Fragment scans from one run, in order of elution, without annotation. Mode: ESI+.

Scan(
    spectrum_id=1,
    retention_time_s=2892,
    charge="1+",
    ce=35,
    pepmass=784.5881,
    ions={502.343: 999, 522.344: 692, 504.490: 662, 520.419: 272, 606.614: 263, 625.694: 159, 619.418: 128, 393.107: 121, 497.668: 121, 575.312: 119, 387.346: 110, 563.554: 89, 503.589: 80, 429.117: 63}
)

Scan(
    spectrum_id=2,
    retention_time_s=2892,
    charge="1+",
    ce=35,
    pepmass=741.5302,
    ions={600.375: 999}
)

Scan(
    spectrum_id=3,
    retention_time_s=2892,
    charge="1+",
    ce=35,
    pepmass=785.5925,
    ions={521.407: 999, 503.410: 645, 767.647: 485, 505.488: 442, 522.222: 429, 602.359: 297, 645.400: 283, 492.015: 283, 553.834: 257, 500.694: 254, 695.332: 159, 672.525: 154, 599.478: 136, 523.368: 136, 564.707: 136, 644.417: 135, 520.135: 130, 613.199: 129, 549.148: 128, 444.266: 100, 463.812: 95, 703.767: 82}
)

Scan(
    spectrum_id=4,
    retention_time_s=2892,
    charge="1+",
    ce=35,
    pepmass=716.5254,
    ions={575.393: 999}
)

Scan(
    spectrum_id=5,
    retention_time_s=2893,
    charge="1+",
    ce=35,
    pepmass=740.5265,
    ions={599.411: 999}
)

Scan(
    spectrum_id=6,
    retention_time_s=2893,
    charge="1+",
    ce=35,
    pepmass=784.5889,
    ions={502.303: 999, 504.580: 969, 520.500: 942, 554.087: 800, 522.405: 596, 663.780: 595, 643.506: 490, 320.062: 305, 740.266: 295, 601.876: 289, 544.973: 180, 627.124: 160, 605.137: 145, 439.514: 128, 763.354: 116, 415.271: 110, 670.866: 108, 574.670: 81, 683.559: 75, 519.611: 63}
)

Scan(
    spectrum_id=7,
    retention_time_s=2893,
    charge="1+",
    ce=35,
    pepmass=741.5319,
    ions={600.495: 999, 599.845: 297}
)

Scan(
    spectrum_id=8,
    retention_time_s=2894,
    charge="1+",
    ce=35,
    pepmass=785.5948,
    ions={504.551: 999, 520.528: 366, 503.438: 318, 502.484: 294, 505.411: 275, 601.437: 271, 522.541: 246, 739.677: 194, 602.572: 189, 726.688: 120, 364.237: 116, 700.688: 100, 500.467: 100, 581.415: 90, 695.458: 90, 767.694: 73, 308.192: 57, 521.418: 49, 527.444: 49, 388.663: 45, 616.457: 45, 741.839: 43}
)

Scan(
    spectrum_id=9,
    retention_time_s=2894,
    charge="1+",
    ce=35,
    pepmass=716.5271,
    ions={575.403: 999}
)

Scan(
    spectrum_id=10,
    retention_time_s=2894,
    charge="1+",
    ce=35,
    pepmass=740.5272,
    ions={599.410: 999}
)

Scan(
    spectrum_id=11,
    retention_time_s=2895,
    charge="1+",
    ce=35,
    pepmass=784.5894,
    ions={504.350: 999, 502.317: 638, 559.737: 426, 500.593: 405, 763.848: 360, 702.507: 356, 781.742: 324, 643.803: 242, 553.468: 228, 556.341: 209, 319.264: 179, 439.495: 170, 522.254: 139, 599.611: 116, 520.580: 99, 446.253: 96, 601.313: 95, 430.203: 50}
)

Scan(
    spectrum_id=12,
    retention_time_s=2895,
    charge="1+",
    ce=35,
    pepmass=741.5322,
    ions={600.303: 999}
)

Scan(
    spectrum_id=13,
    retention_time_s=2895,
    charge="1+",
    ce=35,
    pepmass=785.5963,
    ions={520.547: 999, 548.265: 888, 767.644: 683, 522.551: 639, 557.234: 637, 503.555: 622, 502.344: 582, 602.384: 514, 739.548: 378, 753.577: 333, 505.680: 307, 446.443: 242, 621.742: 219, 586.386: 212, 495.105: 205, 695.380: 174, 729.151: 173, 521.385: 152, 768.649: 145, 554.840: 129, 600.491: 129, 649.475: 129}
)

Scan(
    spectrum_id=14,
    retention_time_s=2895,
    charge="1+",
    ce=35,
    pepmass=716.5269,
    ions={575.448: 999}
)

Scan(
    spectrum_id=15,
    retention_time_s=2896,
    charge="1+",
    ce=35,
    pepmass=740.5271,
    ions={599.371: 999}
)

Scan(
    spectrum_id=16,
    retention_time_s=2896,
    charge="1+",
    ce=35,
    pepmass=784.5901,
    ions={502.366: 999, 643.483: 703, 504.388: 283, 767.217: 231, 522.311: 137, 445.275: 76, 520.009: 70, 429.394: 63, 601.480: 62, 741.348: 53, 524.524: 51}
)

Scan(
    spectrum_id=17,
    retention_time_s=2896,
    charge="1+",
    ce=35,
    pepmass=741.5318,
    ions={600.447: 999, 599.461: 394}
)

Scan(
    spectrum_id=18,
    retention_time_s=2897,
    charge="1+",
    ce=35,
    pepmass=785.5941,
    ions={505.282: 999, 521.270: 943, 695.307: 934, 553.440: 657, 499.654: 628, 387.379: 583, 503.452: 515, 469.278: 495, 253.014: 490, 520.326: 453, 767.550: 406, 602.439: 369, 605.178: 353, 415.462: 340, 531.262: 336, 504.430: 324, 570.428: 293, 521.946: 287, 327.219: 251, 610.429: 237, 646.177: 173, 390.980: 151}
)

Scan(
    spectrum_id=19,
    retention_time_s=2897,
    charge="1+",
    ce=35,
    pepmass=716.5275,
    ions={575.440: 999}
)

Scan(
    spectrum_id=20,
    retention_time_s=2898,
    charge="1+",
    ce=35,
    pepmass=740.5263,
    ions={599.397: 999}
)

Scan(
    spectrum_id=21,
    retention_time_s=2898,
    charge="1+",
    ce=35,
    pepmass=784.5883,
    ions={502.416: 999, 504.426: 554, 553.640: 477, 520.177: 447, 559.392: 347, 752.480: 244, 574.465: 193, 702.378: 166, 709.045: 148, 621.381: 125, 522.372: 109, 687.794: 103, 601.509: 102, 445.677: 102, 446.278: 95, 694.734: 94, 407.807: 92, 643.207: 83, 505.690: 72, 473.694: 69}
)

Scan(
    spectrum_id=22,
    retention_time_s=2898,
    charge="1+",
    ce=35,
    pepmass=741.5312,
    ions={600.472: 999, 599.642: 230, 577.410: 45}
)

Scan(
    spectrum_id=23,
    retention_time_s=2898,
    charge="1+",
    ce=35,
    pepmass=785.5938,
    ions={503.552: 999, 504.256: 893, 502.321: 727, 522.209: 687, 548.838: 599, 520.474: 426, 600.480: 414, 295.006: 318, 671.180: 251, 753.344: 249, 553.272: 227, 513.204: 178, 739.496: 167, 519.255: 160, 614.232: 158, 644.365: 139, 485.301: 121, 523.342: 116, 497.054: 111, 736.247: 101, 765.506: 87, 442.350: 82}
)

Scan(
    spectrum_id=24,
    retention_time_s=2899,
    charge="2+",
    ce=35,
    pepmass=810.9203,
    ions={736.556: 999, 679.838: 288, 680.471: 221, 1164.509: 167, 666.093: 158, 722.574: 141, 787.829: 116, 1165.546: 98, 788.562: 91, 793.197: 71, 737.449: 71, 1065.405: 70, 727.722: 57, 1221.543: 47, 994.490: 42}
)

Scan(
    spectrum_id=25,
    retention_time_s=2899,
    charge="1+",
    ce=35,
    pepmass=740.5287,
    ions={599.393: 999}
)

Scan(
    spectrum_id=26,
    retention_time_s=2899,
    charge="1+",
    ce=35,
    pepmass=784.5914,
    ions={502.198: 999, 520.217: 470, 504.401: 416, 553.516: 323, 601.706: 239, 521.933: 211, 387.263: 194, 599.372: 173, 642.377: 95, 443.179: 84, 671.264: 81, 766.486: 74, 763.518: 66, 409.452: 65, 466.288: 64, 607.406: 59, 238.879: 57, 764.894: 50, 764.187: 42, 574.275: 41}
)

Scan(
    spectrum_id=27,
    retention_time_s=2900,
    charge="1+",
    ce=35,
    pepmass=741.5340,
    ions={600.462: 999, 599.593: 347, 577.473: 44}
)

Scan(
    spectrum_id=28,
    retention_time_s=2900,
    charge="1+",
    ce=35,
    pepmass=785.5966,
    ions={520.270: 999, 504.557: 641, 503.485: 520, 334.707: 485, 557.431: 458, 644.624: 455, 553.382: 453, 695.532: 381, 505.311: 342, 522.299: 292, 738.510: 258, 739.606: 174, 643.752: 156, 785.601: 151, 602.652: 146, 681.824: 136, 655.824: 120, 529.456: 118, 523.316: 110, 502.679: 83, 478.686: 73, 767.723: 64}
)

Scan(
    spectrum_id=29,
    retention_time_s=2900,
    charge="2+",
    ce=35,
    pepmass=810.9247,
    ions={736.544: 999, 680.060: 456, 1164.516: 177, 788.071: 153, 666.029: 145, 722.553: 125, 737.388: 113, 1165.509: 86, 1065.415: 70, 1221.564: 64, 793.059: 63, 727.674: 59, 793.935: 58, 680.955: 56, 994.438: 49, 801.587: 45, 1222.633: 42}
)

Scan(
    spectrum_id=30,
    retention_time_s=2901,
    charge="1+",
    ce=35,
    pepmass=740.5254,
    ions={599.350: 999}
)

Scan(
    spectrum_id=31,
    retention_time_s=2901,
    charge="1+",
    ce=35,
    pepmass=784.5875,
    ions={502.504: 999, 504.125: 601, 520.092: 461, 568.502: 334, 738.142: 231, 754.573: 194, 726.914: 166, 601.695: 139, 522.296: 123, 607.646: 109, 501.302: 104, 539.242: 95, 504.784: 94, 671.080: 89, 766.072: 87, 672.667: 86, 448.415: 77, 553.766: 71, 653.748: 63, 387.729: 63, 488.435: 60, 521.278: 50}
)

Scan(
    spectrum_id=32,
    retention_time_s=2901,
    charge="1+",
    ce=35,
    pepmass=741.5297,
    ions={600.456: 999, 599.679: 210}
)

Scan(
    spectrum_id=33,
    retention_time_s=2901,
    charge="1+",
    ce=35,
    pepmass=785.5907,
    ions={503.364: 999, 522.473: 974, 727.921: 719, 553.354: 677, 521.654: 434, 504.446: 428, 673.165: 425, 505.183: 332, 523.417: 316, 735.474: 293, 739.931: 290, 739.073: 260, 700.755: 230, 444.228: 222, 608.484: 217, 547.278: 164, 575.479: 157, 695.838: 156, 620.584: 118, 388.225: 117, 612.673: 102, 680.255: 98}
)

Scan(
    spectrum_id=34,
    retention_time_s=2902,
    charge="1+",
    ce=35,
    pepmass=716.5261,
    ions={575.459: 999}
)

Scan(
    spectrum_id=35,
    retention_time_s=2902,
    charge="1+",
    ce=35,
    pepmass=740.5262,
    ions={599.403: 999}
)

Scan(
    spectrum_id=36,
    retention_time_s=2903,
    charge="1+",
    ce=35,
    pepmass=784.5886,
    ions={502.352: 999, 520.442: 988, 504.667: 476, 529.610: 325, 522.297: 248, 766.227: 237, 724.275: 202, 573.372: 175, 601.409: 145, 741.651: 139, 725.504: 119, 309.295: 117, 449.209: 82, 395.769: 64, 665.306: 64, 610.759: 57, 599.576: 53, 620.781: 42}
)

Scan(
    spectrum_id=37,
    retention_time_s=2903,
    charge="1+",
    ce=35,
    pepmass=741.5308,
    ions={600.426: 999, 599.535: 225}
)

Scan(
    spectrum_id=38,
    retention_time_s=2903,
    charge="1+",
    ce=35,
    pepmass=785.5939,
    ions={553.596: 999, 504.875: 704, 502.283: 490, 520.396: 395, 499.962: 304, 739.589: 253, 692.993: 244, 505.598: 243, 503.457: 195, 618.779: 168, 763.245: 150, 681.610: 131, 623.425: 125, 767.653: 115, 523.229: 100, 556.947: 88, 446.133: 86, 351.016: 81, 645.189: 79, 601.143: 73, 560.977: 71, 598.517: 64}
)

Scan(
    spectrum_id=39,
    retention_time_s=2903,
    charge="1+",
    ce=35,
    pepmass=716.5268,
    ions={575.428: 999}
)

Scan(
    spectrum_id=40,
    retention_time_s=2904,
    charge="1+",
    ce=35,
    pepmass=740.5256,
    ions={599.496: 999}
)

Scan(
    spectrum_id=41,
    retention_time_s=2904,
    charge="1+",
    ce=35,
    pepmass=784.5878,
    ions={504.316: 999, 520.374: 755, 522.457: 659, 549.069: 455, 502.260: 339, 601.409: 255, 673.585: 116, 327.042: 109, 643.581: 97, 458.288: 95, 680.737: 93, 503.245: 74, 445.210: 72, 575.205: 57}
)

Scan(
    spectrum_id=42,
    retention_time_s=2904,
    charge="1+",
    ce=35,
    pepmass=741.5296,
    ions={600.481: 999, 599.688: 196}
)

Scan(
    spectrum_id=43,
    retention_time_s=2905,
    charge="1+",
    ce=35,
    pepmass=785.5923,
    ions={521.482: 999, 505.550: 899, 504.497: 803, 553.683: 663, 523.404: 421, 520.318: 358, 739.491: 257, 503.293: 249, 522.241: 247, 602.795: 242, 634.966: 238, 644.450: 211, 451.543: 184, 711.791: 184, 621.278: 177, 290.270: 160, 518.445: 120, 623.367: 120}
)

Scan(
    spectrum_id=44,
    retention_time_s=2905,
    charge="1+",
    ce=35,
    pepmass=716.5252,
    ions={575.411: 999}
)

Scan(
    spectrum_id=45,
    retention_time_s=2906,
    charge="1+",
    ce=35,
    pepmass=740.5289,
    ions={599.381: 999}
)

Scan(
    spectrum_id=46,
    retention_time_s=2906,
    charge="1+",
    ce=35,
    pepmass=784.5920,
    ions={502.522: 999, 548.259: 753, 520.468: 622, 553.138: 500, 504.416: 455, 598.976: 422, 522.250: 416, 621.697: 302, 705.955: 293, 500.369: 283, 737.599: 213, 769.976: 194, 387.385: 186, 766.928: 153, 559.644: 153, 267.325: 122, 423.898: 106, 738.502: 88, 540.381: 71, 643.045: 71, 602.643: 54, 672.624: 48}
)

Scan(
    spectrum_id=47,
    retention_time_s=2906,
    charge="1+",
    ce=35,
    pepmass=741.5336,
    ions={600.446: 999, 599.583: 143}
)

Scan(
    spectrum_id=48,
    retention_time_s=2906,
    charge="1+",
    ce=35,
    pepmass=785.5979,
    ions={523.425: 999, 503.521: 749, 521.640: 626, 504.507: 507, 414.922: 383, 554.284: 344, 739.776: 310, 767.917: 220, 444.181: 203, 491.312: 193, 597.931: 191, 478.161: 188, 606.799: 154, 621.518: 110, 589.478: 100, 602.546: 99, 283.147: 86, 355.343: 80, 766.905: 62, 601.275: 57, 741.565: 52}
)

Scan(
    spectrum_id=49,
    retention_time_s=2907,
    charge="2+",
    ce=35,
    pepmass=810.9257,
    ions={736.313: 999, 736.950: 920, 679.785: 511, 680.471: 411, 1164.482: 297, 787.820: 185, 1165.515: 169, 788.661: 166, 793.441: 150, 1065.346: 133, 665.771: 133, 722.917: 128, 722.281: 116, 727.633: 113, 1222.476: 100, 1221.531: 98, 666.539: 97, 994.442: 59, 308.236: 49, 801.603: 43, 1066.461: 42, 456.206: 41}
)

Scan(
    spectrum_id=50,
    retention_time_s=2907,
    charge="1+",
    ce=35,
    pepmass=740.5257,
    ions={599.381: 999}
)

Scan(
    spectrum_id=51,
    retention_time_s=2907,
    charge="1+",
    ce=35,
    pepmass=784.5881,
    ions={522.280: 999, 502.423: 983, 504.320: 590, 601.609: 560, 553.373: 504, 770.256: 447, 572.000: 403, 648.659: 331, 741.414: 329, 520.266: 271, 671.536: 269, 443.429: 223, 448.473: 197, 305.291: 165, 766.369: 155, 749.705: 154, 559.807: 144, 530.791: 109, 738.606: 86, 387.474: 72, 767.413: 61, 726.742: 56}
)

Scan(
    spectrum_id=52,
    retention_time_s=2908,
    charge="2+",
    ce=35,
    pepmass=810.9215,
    ions={736.304: 999, 736.960: 860, 680.038: 756, 788.075: 297, 1164.550: 282, 666.124: 243, 722.655: 220, 1165.567: 186, 793.098: 117, 1221.474: 113, 680.977: 109, 1065.521: 99, 1222.608: 95, 727.334: 69, 994.391: 63, 788.956: 59, 728.032: 55, 793.845: 55, 801.367: 46, 688.497: 45, 456.331: 41}
)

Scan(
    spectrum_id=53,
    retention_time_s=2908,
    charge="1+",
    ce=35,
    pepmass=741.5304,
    ions={600.472: 999, 599.648: 218}
)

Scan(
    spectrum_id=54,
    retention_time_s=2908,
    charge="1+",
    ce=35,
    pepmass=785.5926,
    ions={767.097: 999, 502.416: 880, 504.448: 772, 553.739: 765, 503.360: 708, 521.318: 667, 739.532: 480, 499.856: 368, 654.107: 177, 505.472: 170, 405.324: 165, 522.361: 161, 724.942: 156, 601.377: 147, 495.130: 144, 695.588: 142, 742.364: 142, 486.175: 107, 520.412: 105, 531.622: 90, 644.670: 84, 523.517: 68}
)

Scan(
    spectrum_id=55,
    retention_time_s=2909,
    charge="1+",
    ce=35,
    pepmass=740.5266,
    ions={599.415: 999}
)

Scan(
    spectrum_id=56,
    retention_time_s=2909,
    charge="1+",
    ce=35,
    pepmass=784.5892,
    ions={520.329: 999, 553.707: 773, 643.335: 454, 766.448: 428, 504.467: 398, 502.278: 332, 554.440: 300, 445.669: 242, 601.383: 233, 393.421: 230, 421.674: 204, 725.444: 193, 522.016: 159, 672.272: 137, 499.570: 132, 505.264: 131, 310.128: 110, 522.620: 72, 555.710: 57, 738.330: 53, 594.584: 47, 639.419: 40}
)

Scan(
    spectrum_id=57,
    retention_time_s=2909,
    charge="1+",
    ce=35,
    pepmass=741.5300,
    ions={600.392: 999, 599.429: 199}
)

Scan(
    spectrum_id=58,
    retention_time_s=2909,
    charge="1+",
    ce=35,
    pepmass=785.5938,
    ions={504.502: 999, 520.447: 677, 739.564: 646, 554.243: 496, 503.345: 473, 502.190: 451, 672.496: 316, 523.042: 313, 521.383: 311, 676.487: 309, 576.597: 252, 761.992: 237, 505.419: 224, 455.072: 213, 621.050: 194, 564.900: 183, 529.434: 107, 439.231: 103, 656.612: 102, 549.039: 102, 725.567: 97, 765.504: 96}
)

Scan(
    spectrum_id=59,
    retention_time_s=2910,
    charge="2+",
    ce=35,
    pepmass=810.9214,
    ions={736.273: 999, 736.982: 919, 679.871: 552, 680.496: 400, 788.102: 347, 1164.464: 307, 722.620: 244, 666.061: 220, 1165.488: 131, 1065.468: 130, 793.608: 118, 1221.516: 110, 1222.543: 100, 994.331: 78, 727.755: 74, 1066.518: 65, 792.945: 62, 308.327: 50, 801.523: 49, 995.483: 42}
)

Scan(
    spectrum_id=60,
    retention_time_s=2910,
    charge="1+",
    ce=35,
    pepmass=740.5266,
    ions={599.383: 999}
)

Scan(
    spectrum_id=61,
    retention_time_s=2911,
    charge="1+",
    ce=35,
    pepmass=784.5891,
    ions={771.045: 999, 504.304: 836, 559.060: 725, 601.353: 659, 522.470: 639, 502.548: 571, 520.441: 261, 487.927: 229, 643.934: 221, 762.961: 202, 648.268: 191, 499.760: 164, 652.964: 151, 599.419: 131, 462.150: 111, 399.044: 111, 716.280: 73, 672.358: 73, 290.941: 62, 503.379: 57, 683.648: 52, 722.969: 51}
)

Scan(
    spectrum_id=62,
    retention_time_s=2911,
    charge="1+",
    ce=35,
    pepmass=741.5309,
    ions={600.508: 999, 599.587: 226}
)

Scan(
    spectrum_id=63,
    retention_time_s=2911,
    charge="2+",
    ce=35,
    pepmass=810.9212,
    ions={736.596: 999, 680.021: 503, 788.095: 210, 1164.513: 171, 666.053: 148, 722.656: 132, 1165.566: 89, 737.451: 86, 1065.364: 72, 1221.424: 63, 793.926: 61, 793.073: 54, 680.877: 51, 994.487: 46, 723.521: 42}
)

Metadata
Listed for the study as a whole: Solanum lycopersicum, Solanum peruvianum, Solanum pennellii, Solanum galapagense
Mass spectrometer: LTQ-FT (Thermo Fisher Scientific)
Sample: organism: Solanum galapagense; cultivar: LA1408; tissue: fruit
Dataset: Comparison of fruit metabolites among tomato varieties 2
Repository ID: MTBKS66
